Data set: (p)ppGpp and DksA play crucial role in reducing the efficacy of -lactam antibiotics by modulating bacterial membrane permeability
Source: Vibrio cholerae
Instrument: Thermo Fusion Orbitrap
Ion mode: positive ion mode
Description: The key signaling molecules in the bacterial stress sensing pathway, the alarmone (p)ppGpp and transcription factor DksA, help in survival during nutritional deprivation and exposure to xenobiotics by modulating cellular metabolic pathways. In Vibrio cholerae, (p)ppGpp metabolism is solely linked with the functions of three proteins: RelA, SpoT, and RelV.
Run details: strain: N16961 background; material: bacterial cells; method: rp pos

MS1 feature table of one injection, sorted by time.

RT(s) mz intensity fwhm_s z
466 457.2481 2.5e4 12 -
466 431.2866 1.2e4 16 -
466 203.1279 9.2e3 21 -
466 225.1851 7.0e3 12 -
466 394.3470 6.9e3 32 -
466 139.0503 6.7e3 11 -
466 199.0965 6.5e3 28 -
466 105.0398 6.5e3 14 -
466 250.2013 5.6e3 9 -
466 179.0686 5.4e3 23 -
466 158.0125 5.0e3 16 -
467 183.0628 4.4e4 9 -
467 394.1973 3.8e4 9 -
467 346.2337 2.4e4 7 -
467 427.2916 2.2e4 9 -
467 530.3182 1.5e4 12 -
467 157.0859 1.4e4 124 -
467 111.0442 6.1e3 25 -
467 221.0785 5.8e3 36 -
469 148.9757 2.6e4 16 -
469 638.9965 1.4e4 7 -
469 373.1049 5.5e3 21 -
469 280.0968 5.4e3 14 -
471 177.1121 4.0e4 11 -
471 814.9156 2.2e4 5 -
471 473.2970 2.1e4 11 -
471 218.0280 1.2e4 12 -
471 181.0835 1.1e4 50 -
471 194.1386 8.8e3 7 -
471 469.0991 5.6e3 20 -
471 313.2141 5.5e3 32 -
471 151.1482 5.4e3 12 -
471 163.1482 5.2e3 14 -
471 206.0668 4.9e3 20 -
471 145.0860 4.4e3 12 -
473 574.3271 3.8e4 5 -
473 131.1067 1.9e4 12 -
473 675.3600 1.9e4 7 -
473 348.1595 5.6e3 12 -
473 153.0063 4.8e3 18 -
474 197.0177 4.5e4 14 -
474 193.0835 2.3e4 11 -
474 376.2231 2.1e4 12 -
474 599.3765 1.2e4 14 -
474 113.0190 9.5e3 160 -
474 141.0659 6.9e3 18 -
474 137.0295 6.2e3 11 -
476 378.2388 3.9e4 11 -
476 207.0992 2.3e4 11 -
476 205.0471 1.8e4 7 -
476 195.0628 1.5e4 9 -
476 185.1173 1.3e4 59 -
476 137.0598 9.6e3 9 -
476 122.0094 7.9e3 14 -
476 143.9969 7.5e3 55 -
476 253.2526 5.5e3 30 -
478 694.3755 4.4e4 5 2
478 247.0941 2.6e4 7 -
478 471.2813 2.1e4 9 -
478 659.7250 2.0e4 9 2
478 271.1177 1.7e4 7 -
478 225.1120 1.7e4 9 -
478 488.2705 1.2e4 9 -
478 167.0701 7.6e3 21 -
480 657.8668 3.0e4 5 -
480 443.2865 2.9e4 7 -
480 293.0995 1.7e4 9 -
480 329.1571 1.6e4 14 -
480 439.2917 1.5e4 7 -
480 172.9787 7.3e3 30 -
480 216.1288 6.5e3 14 -
480 404.1273 6.0e3 12 -
480 318.1444 5.8e3 18 -
480 217.1435 4.9e3 12 -
480 171.0628 4.8e3 14 -
482 432.2531 3.0e4 5 -
482 247.2269 6.6e3 9 -
482 79.0544 6.0e3 18 -
482 166.0862 5.2e3 12 -
482 239.1271 5.0e3 16 -
483 325.2221 3.4e4 11 -
483 141.0911 3.2e4 41 -
483 148.9758 2.1e4 74 -
483 532.2967 1.7e4 9 -
483 163.0734 7.2e3 9 -
485 358.2701 2.4e4 9 -
485 82.9450 7.0e3 23 -
485 116.0166 5.7e3 28 -
485 146.0812 5.6e3 14 -
485 199.0965 5.2e3 20 -
487 149.0961 3.2e4 11 -
487 165.0758 3.2e4 7 -
487 337.1048 2.1e4 7 -
487 135.0805 2.1e4 11 -
487 383.1014 1.7e4 7 -
487 288.2534 1.3e4 12 -
487 153.0545 1.3e4 11 -
487 250.1034 6.5e3 46 -
487 181.0496 5.5e3 14 -
487 479.1434 5.5e3 18 -
489 140.0319 1.6e4 222 -
489 443.3229 7.9e3 12 -
489 134.0380 7.0e3 34 -
489 229.1421 4.9e3 14 -
490 441.3073 4.2e4 9 -
490 199.1311 1.9e4 7 -
490 183.1016 1.7e4 39 -
490 205.0835 1.5e4 12 -
490 213.1121 5.5e3 27 -
492 164.1046 1.9e4 21 -
492 319.1289 1.5e4 9 -
492 244.2272 1.1e4 16 -
494 273.1672 2.3e4 20 -
494 205.0471 2.0e4 12 -
494 538.3601 2.0e4 7 -
494 273.0733 1.5e4 9 -
494 205.0119 1.0e4 215 -
494 564.8213 8.4e3 7 -
494 158.9631 5.6e3 23 -
496 89.0598 5.1e4 9 -
496 459.2813 4.9e4 9 -
496 180.1594 3.2e4 5 -
496 593.3658 2.9e4 7 -
496 247.0853 2.8e4 5 -
496 229.0505 2.1e4 11 -
496 251.0914 1.8e4 11 -
496 207.0685 9.4e3 9 -
496 161.0961 4.9e3 25 -
497 191.1042 2.7e4 9 -
497 183.1380 1.4e4 312 -
497 221.1163 9.4e3 39 -
497 129.0547 7.6e3 28 -
497 112.0758 5.1e3 21 -
499 223.0940 4.7e4 7 -
499 167.1066 2.8e4 32 -
499 711.7148 2.5e4 7 -
499 475.2916 1.2e4 12 -
499 201.1122 1.1e4 66 -
499 142.9494 7.8e3 101 -
501 217.1434 3.6e4 5 -
501 189.1121 2.8e4 5 -
501 681.8361 2.5e4 7 -
501 203.1278 2.3e4 7 -
501 290.2690 2.1e4 14 -
501 171.1015 2.0e4 14 -
501 205.0859 1.5e4 34 -
501 181.0711 1.0e4 32 -
501 335.1101 8.1e3 30 -
501 127.9794 5.8e3 37 -
503 171.1492 4.4e4 21 -
503 136.0216 1.8e4 378 -
503 185.0807 1.2e4 14 -
503 652.8736 1.1e4 7 -
503 231.0991 1.1e4 16 -
503 172.1332 5.7e3 16 -
505 227.1254 3.1e4 7 -
505 333.1446 1.7e4 7 -
505 209.1172 1.4e4 44 -
505 163.0605 1.1e4 35 -
505 151.0753 9.3e3 23 -
505 235.0940 9.3e3 18 -
505 195.1016 7.1e3 57 -
505 267.1222 6.8e3 20 -
505 520.1392 6.1e3 32 -
505 117.1023 5.6e3 12 -
506 195.0652 2.3e4 7 -
506 166.0355 1.3e4 37 -
506 207.1378 7.3e3 21 -
506 293.0996 5.6e3 12 -
508 229.1409 1.7e4 7 -
508 237.1104 1.0e4 23 -
508 299.1262 6.3e3 16 -
508 253.2526 6.1e3 34 -
508 241.1435 5.8e3 18 -
510 180.0512 3.3e4 35 -
510 202.0331 2.0e4 20 -
510 289.1046 8.9e3 20 -
510 302.1445 7.0e3 41 -
510 225.1483 6.2e3 18 -
512 249.1487 1.2e4 11 -
512 455.1314 8.1e3 11 -
512 196.0028 5.4e3 11 -
512 563.1619 5.4e3 9 -
512 176.9844 5.3e3 27 -
513 405.2460 5.0e4 9 1
513 317.1411 4.3e4 138 -
513 383.2640 2.8e4 9 -
513 317.1360 1.7e4 9 -
513 243.0992 5.7e3 9 -
513 156.1464 5.4e3 11 -
515 279.1202 2.4e4 11 -
515 471.1262 2.0e4 7 -
515 251.1252 1.9e4 14 -
515 123.0034 1.5e4 115 -
515 620.3634 1.5e4 11 -
515 235.0966 1.3e4 11 -
515 291.1202 9.0e3 14 -
515 151.9746 7.0e3 18 -
515 116.0529 6.7e3 18 -
515 163.9876 5.8e3 16 -
517 303.1204 2.5e4 9 -
517 175.0754 2.3e4 5 -
517 80.9480 1.8e4 197 -
517 149.1325 4.8e3 9 -
519 207.1377 1.1e4 16 -
521 217.1199 3.0e4 9 -
521 131.9614 1.4e4 115 -
521 333.3000 1.1e4 477 -
521 117.9894 1.1e4 158 -
521 171.1015 1.0e4 18 -
521 70.9806 8.2e3 110 -
521 118.0945 7.1e3 12 -
521 226.1590 7.0e3 23 -
521 464.1437 6.3e3 25 -
522 145.1224 4.8e4 7 -
522 236.1857 4.4e4 7 -
522 101.0962 3.9e4 50 -
522 759.1833 3.9e4 11 1
522 205.9877 3.1e4 145 -
522 241.0294 1.6e4 9 -
522 127.9794 1.0e4 39 -
522 225.1484 9.4e3 12 -
522 86.0602 9.1e3 392 -
522 468.1021 8.3e3 179 -
522 88.9686 7.4e3 37 -
522 104.0707 7.4e3 12 -
522 404.1271 6.9e3 21 -
522 181.0496 6.6e3 19 -
524 301.1687 5.2e4 305 -
524 167.1066 3.2e4 12 -
524 195.0991 3.1e4 9 -
524 185.1536 2.8e4 557 -
524 125.9863 2.1e4 136 -
524 331.2092 2.0e4 7 -
524 478.1464 1.4e4 275 -
524 251.1642 1.4e4 9 -
524 109.0649 1.2e4 42 -
524 309.2273 1.2e4 7 -
524 219.0276 9.8e3 25 -
524 265.2527 7.1e3 16 -
526 203.1067 4.8e4 9 -
526 225.1099 4.2e4 7 -
526 161.0597 1.9e4 7 -
526 217.1435 1.2e4 23 -
526 203.1278 1.1e4 27 -
528 207.1591 2.1e4 9 -
528 221.1172 1.3e4 32 -
528 335.1102 1.3e4 7 -
528 100.1122 7.6e3 284 -
529 239.1279 3.0e4 14 -
529 151.0754 2.6e4 14 -
529 104.9635 2.3e4 166 -
529 205.1204 1.8e4 12 -
529 140.9525 1.5e4 129 -
529 256.1544 1.4e4 9 -
529 173.9848 1.1e4 89 -
529 241.0836 9.3e3 21 -
529 207.1016 8.3e3 28 -
529 142.0350 7.4e3 73 -
529 175.1118 6.7e3 14 -
529 203.1431 5.7e3 11 -
531 179.1067 5.0e4 7 -
531 177.0910 3.9e4 12 -
531 155.1067 3.6e4 48 -
531 184.0580 3.0e4 159 -
531 291.1202 2.4e4 9 -
531 315.1340 2.1e4 14 -
531 231.0991 1.8e4 9 -
531 162.9737 1.2e4 57 -
531 263.0890 1.1e4 21 -
533 197.1172 4.7e4 7 -
533 293.1358 4.1e4 9 -
533 288.2533 4.0e4 5 -
533 294.1701 3.4e4 9 -
533 214.0897 3.2e4 11 -
533 181.1223 2.2e4 28 -
533 285.1911 1.9e4 229 -
533 155.0679 1.8e4 393 -
533 177.0886 1.6e4 7 -
533 94.0653 1.4e4 264 -
533 263.1253 1.4e4 18 -
533 109.0761 1.2e4 263 -
533 102.0551 1.1e4 32 -
533 171.1014 9.5e3 25 -
533 133.9617 8.8e3 67 -
533 318.1444 7.7e3 35 -
533 199.2056 7.0e3 12 -
535 284.2277 2.9e4 129 -
535 136.9896 2.7e4 120 -
535 228.2322 1.8e4 72 -
535 107.9669 1.6e4 208 -
535 137.0962 1.4e4 57 -
535 277.2650 1.0e4 71 -
535 421.3223 1.0e4 27 -
535 122.9295 9.3e3 83 -
535 237.1825 9.2e3 177 -
535 143.9969 9.1e3 28 -
535 229.1798 8.5e3 41 -
535 287.1255 8.1e3 21 -
535 158.0125 7.9e3 23 -
535 143.9591 7.7e3 14 -
535 320.3161 6.7e3 9 -
535 218.0280 6.3e3 19 -
535 665.4946 5.7e3 23 -
536 207.0992 4.6e4 7 -
536 87.0442 4.0e4 9 -
536 214.1802 4.0e4 7 -
536 401.1597 3.4e4 7 -
536 130.9630 2.4e4 89 -
536 185.1173 2.3e4 9 -
536 251.1251 2.0e4 16 -
536 113.1074 1.9e4 271 -
536 165.0910 1.5e4 108 -
536 197.1148 1.3e4 67 -
536 199.1328 1.0e4 73 -
536 229.1430 1.0e4 50 -
536 151.0053 6.7e3 25 -
536 359.2106 6.5e3 55 -
538 183.1360 5.2e4 9 -
538 441.1521 4.3e4 9 -
538 217.1199 2.7e4 7 -
538 277.1045 2.1e4 9 -
538 69.0700 2.0e4 265 -
538 144.1383 1.7e4 42 -
538 253.1438 1.7e4 14 -
538 455.1311 1.6e4 7 -
538 207.1377 1.5e4 19 -
538 235.0967 1.1e4 12 -
538 172.9787 7.2e3 51 -
538 136.1050 7.0e3 12 -
538 178.9460 6.0e3 20 -
540 255.1128 4.0e4 11 -
540 419.1701 2.6e4 7 -
540 275.1252 2.1e4 14 -
540 225.1485 1.8e4 12 -
540 249.1488 1.6e4 12 -
540 206.1023 1.4e4 131 -
540 289.2738 1.2e4 376 -
540 185.0808 1.0e4 32 -
540 315.1204 8.5e3 7 -
540 250.2013 6.4e3 19 -
542 169.1223 3.8e4 39 -
542 278.2690 2.8e4 332 -
542 189.0889 1.7e4 14 -
542 223.0965 1.5e4 19 -
542 165.0908 1.3e4 7 -
542 243.0992 1.3e4 23 -
542 302.1599 1.2e4 7 -
542 81.0171 9.6e3 92 -
542 468.1020 7.6e3 12 -
542 394.3470 6.5e3 39 -
542 198.0373 6.1e3 16 -
544 307.1157 2.4e4 12 -
544 154.9557 1.6e4 94 -
544 186.2216 1.4e4 12 -
544 103.9782 1.2e4 138 -
544 151.0452 1.2e4 205 -
544 221.1170 1.2e4 18 -
544 235.1305 1.1e4 39 -
544 225.0886 8.9e3 12 -
544 81.0530 7.7e3 92 -
544 305.2687 7.4e3 25 -
544 82.9450 6.8e3 27 -
545 179.1043 2.2e4 11 -
545 367.2691 1.3e4 7 -
545 259.0941 1.2e4 14 -
545 253.1796 8.2e3 16 -
547 372.3190 1.4e4 323 -
547 163.1118 1.4e4 34 -
547 191.1430 8.6e3 25 -
549 452.2772 3.8e4 12 1
549 163.0390 3.7e4 7 -
549 441.2977 3.4e4 232 -
549 181.0495 2.5e4 9 -
549 257.0785 1.9e4 11 -
549 313.2001 1.8e4 16 -
549 303.1203 1.3e4 11 -
549 120.0198 1.0e4 181 -
549 189.1274 9.7e3 9 -
549 207.0628 8.9e3 28 -
551 279.1202 4.2e4 9 -
551 191.1642 4.2e4 7 -
551 157.0836 3.7e4 177 -
551 193.1223 3.3e4 30 -
551 293.1358 3.2e4 18 -
551 251.1282 2.9e4 11 -
551 335.1834 1.8e4 12 -
551 74.0602 1.8e4 420 -
551 288.1805 1.4e4 16 -
551 442.1554 1.1e4 18 -
551 265.1412 9.8e3 25 -
551 282.2792 7.8e3 53 -
552 315.1339 3.9e4 9 -
552 296.1837 2.7e4 7 -
552 292.2847 2.0e4 332 -
552 233.1174 2.0e4 5 -
552 215.1043 1.6e4 20 -
552 205.1222 1.4e4 21 -
552 247.0941 7.1e3 9 -
554 195.1016 5.0e4 9 -
